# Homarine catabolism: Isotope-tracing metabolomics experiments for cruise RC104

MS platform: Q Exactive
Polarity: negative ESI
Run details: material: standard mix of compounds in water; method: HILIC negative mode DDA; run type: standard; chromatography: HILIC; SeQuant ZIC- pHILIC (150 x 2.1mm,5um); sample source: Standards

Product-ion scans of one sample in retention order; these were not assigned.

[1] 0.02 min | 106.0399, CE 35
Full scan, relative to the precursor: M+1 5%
106.0399, int 100;
65.0133, int 14;
64.0181, int 12;
79.0290, int 1

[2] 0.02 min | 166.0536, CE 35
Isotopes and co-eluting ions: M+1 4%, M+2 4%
166.0536, int 100;
79.9562, int 49;
80.9640, int 4

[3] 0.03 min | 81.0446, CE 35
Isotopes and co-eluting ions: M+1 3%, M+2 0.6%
81.0446, int 100;
65.0133, int 17;
64.0181, int 5

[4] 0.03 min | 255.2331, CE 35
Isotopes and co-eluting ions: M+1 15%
255.2328, int 100

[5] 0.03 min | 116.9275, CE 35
116.9274, int 100;
99.9246, int 19;
90.0085, int 4;
73.0283, int 3

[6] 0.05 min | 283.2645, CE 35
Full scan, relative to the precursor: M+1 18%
283.2643, int 100

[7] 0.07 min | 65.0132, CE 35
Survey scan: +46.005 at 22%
65.0133, int 100;
64.0055, int 2;
64.9690, int 1

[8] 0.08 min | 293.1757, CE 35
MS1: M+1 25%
221.1543, int 100;
236.1051, int 75;
220.1465, int 42;
293.1777, int 27;
61.9871, int 15;
146.9649, int 9;
71.0127, int 7;
192.1147, int 4;
193.1589, int 3;
96.9587, int 2;
218.0949, int 2;
205.1229, int 2;
194.1628, int 2;
79.9562, int 2

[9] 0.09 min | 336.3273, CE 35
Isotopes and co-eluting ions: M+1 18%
336.3276, int 100;
216.2004, int 9;
216.1872, int 5;
58.0286, int 4;
61.9871, int 2;
322.3792, int 2;
109.1311, int 2;
235.7621, int 1;
77.0635, int 1;
73.8781, int 1;
65.9293, int 1

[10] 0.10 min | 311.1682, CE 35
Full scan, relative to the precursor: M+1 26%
311.1689, int 100;
183.0115, int 18;
184.0192, int 3;
61.9872, int 3;
220.8131, int 2;
188.9391, int 2;
216.0099, int 2;
166.0534, int 2;
206.9495, int 1;
204.9137, int 1;
146.9653, int 1;
79.9561, int 1;
260.9631, int 1;
76.8764, int 1

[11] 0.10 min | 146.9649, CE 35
61.9871, int 100;
146.9653, int 2;
105.0446, int 1;
65.0133, int 1

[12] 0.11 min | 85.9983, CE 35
85.9984, int 100;
54.9612, int 1;
75.9892, int 1

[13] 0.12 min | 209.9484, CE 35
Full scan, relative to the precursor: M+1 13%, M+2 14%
61.9872, int 100;
209.9487, int 49;
141.0006, int 13;
156.0117, int 10;
63.9613, int 4;
64.9691, int 3;
183.0671, int 2;
156.0559, int 2;
92.0494, int 1

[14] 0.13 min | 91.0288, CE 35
91.0290, int 100;
50.0024, int 22;
74.9896, int 21;
64.0181, int 5;
59.9661, int 2;
75.9610, int 2;
65.0133, int 2;
64.0056, int 1;
58.0903, int 1

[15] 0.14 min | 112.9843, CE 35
68.9945, int 100;
112.9842, int 6;
58.8905, int 2;
78.9650, int 2;
88.1218, int 2

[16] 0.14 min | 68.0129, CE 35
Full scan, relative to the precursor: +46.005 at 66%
68.0130, int 100;
50.0024, int 36;
65.9973, int 3;
64.9373, int 1

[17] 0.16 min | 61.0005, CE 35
60.9919, int 100

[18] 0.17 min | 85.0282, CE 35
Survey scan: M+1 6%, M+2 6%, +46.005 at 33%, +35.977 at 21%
85.0283, int 100;
84.9500, int 62;
84.9895, int 26;
85.0031, int 9

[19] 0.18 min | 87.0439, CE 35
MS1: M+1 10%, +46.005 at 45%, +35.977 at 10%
87.0439, int 100;
87.0018, int 4;
86.9954, int 4;
86.0080, int 2

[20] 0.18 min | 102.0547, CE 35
102.0549, int 100;
73.0283, int 74;
61.9872, int 46;
67.9631, int 5

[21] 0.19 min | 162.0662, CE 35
121.0508, int 100;
56.9946, int 87;
122.9664, int 35;
82.0399, int 31;
136.0507, int 28;
61.9871, int 27;
140.9770, int 22;
66.0085, int 14;
121.0395, int 13;
120.0556, int 12;
120.0438, int 10;
65.0133, int 9;
95.0603, int 9;
81.0446, int 8

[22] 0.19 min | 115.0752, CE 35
115.0753, int 100;
73.0396, int 11;
71.0491, int 10;
97.9302, int 9;
71.0126, int 9;
54.0137, int 4;
89.0133, int 4;
79.0994, int 3;
65.0742, int 3

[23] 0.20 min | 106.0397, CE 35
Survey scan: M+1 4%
106.0399, int 100;
65.0133, int 14;
64.0181, int 11;
59.9953, int 1;
79.0290, int 1

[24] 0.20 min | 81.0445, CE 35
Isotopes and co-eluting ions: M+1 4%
81.0446, int 100;
65.0133, int 19;
64.0181, int 6

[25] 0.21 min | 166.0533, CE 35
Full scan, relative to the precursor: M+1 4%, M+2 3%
166.0535, int 100;
79.9561, int 47;
80.9639, int 4

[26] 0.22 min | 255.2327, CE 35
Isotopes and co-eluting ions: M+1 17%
255.2328, int 100

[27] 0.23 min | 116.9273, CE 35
116.9274, int 100;
99.9246, int 21;
73.0282, int 3;
90.0085, int 2

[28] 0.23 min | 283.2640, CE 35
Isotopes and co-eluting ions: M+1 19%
283.2643, int 100

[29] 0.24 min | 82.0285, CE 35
82.0286, int 100;
65.9973, int 10;
66.0085, int 9;
64.0181, int 4;
66.0167, int 3;
65.0133, int 2;
51.9561, int 1;
66.0673, int 1

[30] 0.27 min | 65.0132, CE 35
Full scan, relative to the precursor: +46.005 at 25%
65.0133, int 100;
64.0055, int 2

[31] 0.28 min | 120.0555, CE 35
120.0556, int 100;
79.0289, int 6;
61.9872, int 4;
65.0133, int 3;
93.0446, int 1;
117.1101, int 1;
65.9972, int 1;
93.0083, int 1;
105.0320, int 1;
108.0764, int 1;
59.0107, int 1;
109.8470, int 1

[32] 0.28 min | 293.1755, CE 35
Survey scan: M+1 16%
221.1543, int 100;
236.1052, int 81;
220.1465, int 45;
293.1776, int 25;
61.9871, int 18;
146.9650, int 11;
71.0126, int 7;
192.1150, int 4;
193.1597, int 3;
79.9562, int 3;
249.1860, int 3;
96.9590, int 2;
218.1868, int 2;
136.0885, int 1

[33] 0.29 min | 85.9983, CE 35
85.9984, int 100;
86.0235, int 8

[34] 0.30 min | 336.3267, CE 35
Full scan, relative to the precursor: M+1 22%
336.3275, int 100;
58.0287, int 5;
146.9650, int 1;
117.0413, int 1;
301.0071, int 1;
51.0666, int 1;
53.9381, int 1;
255.1238, int 1;
79.0944, int 1;
96.8855, int 1

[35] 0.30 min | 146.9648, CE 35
61.9871, int 100;
105.0446, int 2;
119.0238, int 1;
82.0399, int 1;
146.9649, int 1

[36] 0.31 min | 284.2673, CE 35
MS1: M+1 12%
284.2676, int 100;
61.9871, int 2;
227.0383, int 1;
88.9857, int 1;
65.0965, int 1;
65.0646, int 1

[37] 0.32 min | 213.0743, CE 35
213.0780, int 100;
64.9690, int 21;
149.1155, int 12;
63.9612, int 9;
147.0999, int 8;
142.0041, int 5;
141.0006, int 4;
93.0527, int 3;
92.0493, int 3;
136.0428, int 3;
157.0155, int 2;
65.9684, int 2;
156.0116, int 2;
137.0463, int 2

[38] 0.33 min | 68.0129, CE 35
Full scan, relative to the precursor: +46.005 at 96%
68.0129, int 100;
50.0024, int 33;
65.9973, int 3;
59.9962, int 1;
59.9385, int 1

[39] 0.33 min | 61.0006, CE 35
60.9919, int 100

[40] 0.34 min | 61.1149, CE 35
60.9919, int 100

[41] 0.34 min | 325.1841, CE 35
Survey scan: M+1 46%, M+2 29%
325.1846, int 100;
183.0117, int 17;
216.2020, int 8;
184.0193, int 3;
61.9871, int 2;
212.1071, int 1;
186.8138, int 1;
71.0665, int 1;
243.8619, int 1;
115.9464, int 1;
71.0397, int 1

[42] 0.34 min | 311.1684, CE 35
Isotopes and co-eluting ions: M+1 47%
311.1687, int 100;
183.0114, int 16;
188.9384, int 6;
184.0194, int 3;
204.9127, int 2;
166.0534, int 2;
61.9871, int 2;
56.9945, int 2;
206.9495, int 2;
227.0474, int 1;
146.9645, int 1;
197.0269, int 1;
204.1811, int 1;
65.0812, int 1

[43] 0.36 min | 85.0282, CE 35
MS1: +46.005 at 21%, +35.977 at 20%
85.0282, int 100;
81.0637, int 5;
68.0963, int 5;
71.0943, int 5

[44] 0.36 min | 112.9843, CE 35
68.9945, int 100;
112.9845, int 5;
80.8837, int 2;
93.9200, int 2

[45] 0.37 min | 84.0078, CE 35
57.0333, int 100;
60.0366, int 43;
65.0451, int 39

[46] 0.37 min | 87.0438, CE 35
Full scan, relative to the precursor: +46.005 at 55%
87.0439, int 100;
77.0433, int 3

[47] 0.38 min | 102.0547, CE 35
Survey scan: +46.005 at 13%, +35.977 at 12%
102.0548, int 100;
73.0283, int 80;
61.9871, int 63;
73.9178, int 6;
65.0938, int 5;
74.9457, int 4

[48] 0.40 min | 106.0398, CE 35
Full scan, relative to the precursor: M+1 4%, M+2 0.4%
106.0399, int 100;
65.0133, int 14;
64.0181, int 11;
79.0290, int 1

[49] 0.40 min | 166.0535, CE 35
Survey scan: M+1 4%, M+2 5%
166.0536, int 100;
79.9562, int 46;
80.9640, int 4

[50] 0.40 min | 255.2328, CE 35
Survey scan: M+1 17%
255.2328, int 100

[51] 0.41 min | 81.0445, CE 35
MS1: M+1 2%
81.0446, int 100;
65.0133, int 21;
64.0181, int 5

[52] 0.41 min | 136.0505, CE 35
136.0508, int 100;
109.9411, int 48;
63.9612, int 43;
96.0317, int 43;
65.0133, int 37;
75.9764, int 28;
74.0585, int 27;
95.9848, int 24

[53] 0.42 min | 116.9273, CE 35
116.9274, int 100;
99.9246, int 17;
90.0086, int 2;
73.0283, int 2

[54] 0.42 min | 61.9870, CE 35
61.9871, int 100;
61.9951, int 14

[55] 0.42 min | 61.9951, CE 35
61.9871, int 100;
61.9951, int 14

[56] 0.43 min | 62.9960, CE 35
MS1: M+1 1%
62.9961, int 100

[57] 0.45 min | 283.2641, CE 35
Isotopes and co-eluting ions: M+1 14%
283.2643, int 100

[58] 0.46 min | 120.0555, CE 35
120.0556, int 100;
61.9871, int 8;
65.0135, int 3;
65.9973, int 3;
64.0840, int 2

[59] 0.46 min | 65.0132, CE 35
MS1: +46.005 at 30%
65.0133, int 100;
64.0055, int 2

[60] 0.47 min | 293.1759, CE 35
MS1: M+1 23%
221.1543, int 100;
236.1051, int 80;
220.1465, int 46;
293.1775, int 28;
61.9871, int 16;
146.9651, int 8;
192.1150, int 7;
71.0127, int 6;
193.1591, int 3;
96.9588, int 3;
136.0886, int 2;
194.1630, int 2;
79.9561, int 2;
127.0753, int 1
